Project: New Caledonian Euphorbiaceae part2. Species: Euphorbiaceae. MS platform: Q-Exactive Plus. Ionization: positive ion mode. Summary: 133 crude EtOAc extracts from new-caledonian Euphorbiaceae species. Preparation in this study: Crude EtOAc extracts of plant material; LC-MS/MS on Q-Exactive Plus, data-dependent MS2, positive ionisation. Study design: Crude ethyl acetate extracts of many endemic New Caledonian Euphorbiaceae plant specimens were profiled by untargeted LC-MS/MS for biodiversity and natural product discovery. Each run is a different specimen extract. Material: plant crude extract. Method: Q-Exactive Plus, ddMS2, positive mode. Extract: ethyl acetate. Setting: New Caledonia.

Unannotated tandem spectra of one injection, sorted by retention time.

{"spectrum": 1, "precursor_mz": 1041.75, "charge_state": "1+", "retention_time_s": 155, "ions": [[1040.745, 823], [1041.748, 999]]}

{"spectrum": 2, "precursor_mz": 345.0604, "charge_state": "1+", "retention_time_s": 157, "ions": [[114.091, 43], [285.039, 112], [312.026, 36], [313.034, 999], [314.039, 156], [315.013, 121], [329.028, 43], [330.036, 898], [331.040, 71], [345.060, 702]]}

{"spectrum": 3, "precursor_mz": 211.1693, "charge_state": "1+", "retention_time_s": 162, "ions": [[63.936, 191], [71.050, 464], [79.055, 78], [81.070, 134], [93.070, 72], [95.086, 130], [99.044, 65], [99.081, 51], [105.070, 316], [107.086, 999], [109.102, 66], [119.085, 110], [121.101, 52], [123.117, 61], [125.096, 108], [133.101, 148], [135.117, 333], [155.107, 41], [175.148, 223], [187.915, 80], [188.925, 47], [193.159, 62]]}

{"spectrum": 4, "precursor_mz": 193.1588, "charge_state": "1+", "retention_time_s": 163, "ions": [[71.050, 187], [79.055, 81], [81.071, 60], [91.055, 30], [93.070, 51], [95.086, 82], [105.070, 343], [107.086, 999], [107.960, 40], [108.089, 46], [109.102, 46], [119.086, 114], [121.102, 64], [133.101, 135], [135.044, 33], [135.117, 158], [137.096, 37], [147.117, 47], [175.148, 250], [193.159, 167]]}

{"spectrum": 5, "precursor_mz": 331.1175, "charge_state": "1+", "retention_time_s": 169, "ions": [[114.092, 49], [285.854, 13], [287.091, 273], [288.096, 21], [313.106, 105], [316.094, 20], [331.117, 999]]}

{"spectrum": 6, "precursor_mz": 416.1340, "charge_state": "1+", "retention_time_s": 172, "ions": [[82.042, 38], [103.039, 40], [105.034, 497], [114.091, 419], [122.060, 140], [123.044, 44], [124.039, 47], [150.055, 999], [192.065, 560], [237.928, 35], [299.998, 40], [316.072, 36], [338.410, 41]]}

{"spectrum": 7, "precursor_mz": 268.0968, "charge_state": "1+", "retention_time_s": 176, "ions": [[74.097, 47], [95.050, 147], [106.065, 121], [107.049, 746], [132.044, 105], [134.060, 330], [135.044, 331], [222.091, 409], [250.086, 999], [251.089, 79], [268.096, 128]]}

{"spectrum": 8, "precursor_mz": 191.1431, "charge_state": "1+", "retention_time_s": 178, "ions": [[61.011, 111], [67.055, 66], [69.034, 42], [69.070, 66], [71.050, 154], [79.022, 54], [81.070, 74], [85.065, 70], [91.054, 49], [93.070, 83], [95.050, 128], [95.086, 121], [97.065, 82], [105.070, 143], [105.963, 115], [107.086, 372], [109.065, 241], [109.101, 982], [110.105, 53], [119.086, 73], [121.065, 91], [121.101, 269], [123.080, 135], [131.085, 396], [133.101, 282], [135.080, 863], [145.101, 99], [146.946, 57], [147.117, 160], [149.096, 135], [149.132, 131], [150.103, 58], [150.951, 90], [158.109, 66], [173.132, 545], [191.143, 999]]}

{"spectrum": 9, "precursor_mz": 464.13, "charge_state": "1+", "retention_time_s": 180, "ions": [[85.029, 103], [97.029, 43], [301.070, 999], [302.074, 282]]}

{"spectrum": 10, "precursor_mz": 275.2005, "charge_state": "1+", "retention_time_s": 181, "ions": [[55.055, 290], [57.034, 200], [67.055, 457], [69.071, 307], [79.021, 87], [79.054, 213], [81.070, 579], [83.086, 200], [91.054, 412], [93.070, 361], [95.086, 346], [105.070, 847], [107.049, 175], [107.086, 327], [109.065, 201], [109.101, 191], [111.081, 76], [117.070, 70], [119.086, 779], [121.101, 254], [123.081, 89], [131.049, 90], [131.085, 230], [133.101, 759], [135.081, 71], [135.117, 268], [136.121, 177], [137.096, 82], [145.101, 300], [147.117, 662], [159.117, 283], [161.132, 276], [163.112, 92], [177.127, 80], [257.190, 97], [275.200, 999]]}

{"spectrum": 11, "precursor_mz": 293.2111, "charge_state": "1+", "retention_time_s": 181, "ions": [[55.055, 155], [67.055, 163], [69.034, 59], [69.070, 91], [71.050, 49], [79.055, 80], [81.034, 66], [81.070, 489], [83.086, 44], [91.055, 85], [93.070, 140], [95.050, 45], [95.086, 251], [103.054, 51], [105.070, 191], [107.086, 161], [109.065, 211], [109.101, 205], [111.081, 48], [117.070, 36], [119.086, 221], [121.101, 92], [123.080, 151], [123.117, 49], [131.049, 999], [131.086, 50], [133.101, 210], [135.117, 87], [137.096, 137], [145.101, 70], [147.117, 176], [149.096, 68], [163.112, 38], [247.205, 47], [257.191, 63], [275.199, 169]]}

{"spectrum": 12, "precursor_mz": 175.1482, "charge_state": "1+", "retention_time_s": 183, "ions": [[55.055, 37], [61.011, 30], [64.989, 46], [69.070, 56], [81.070, 421], [91.054, 59], [93.070, 82], [95.086, 237], [105.070, 282], [106.992, 57], [107.086, 134], [119.086, 502], [120.089, 18], [125.003, 62], [131.086, 36], [133.101, 377], [133.929, 15], [134.955, 55], [146.109, 32], [147.117, 119], [152.965, 18], [157.101, 17], [175.148, 999]]}
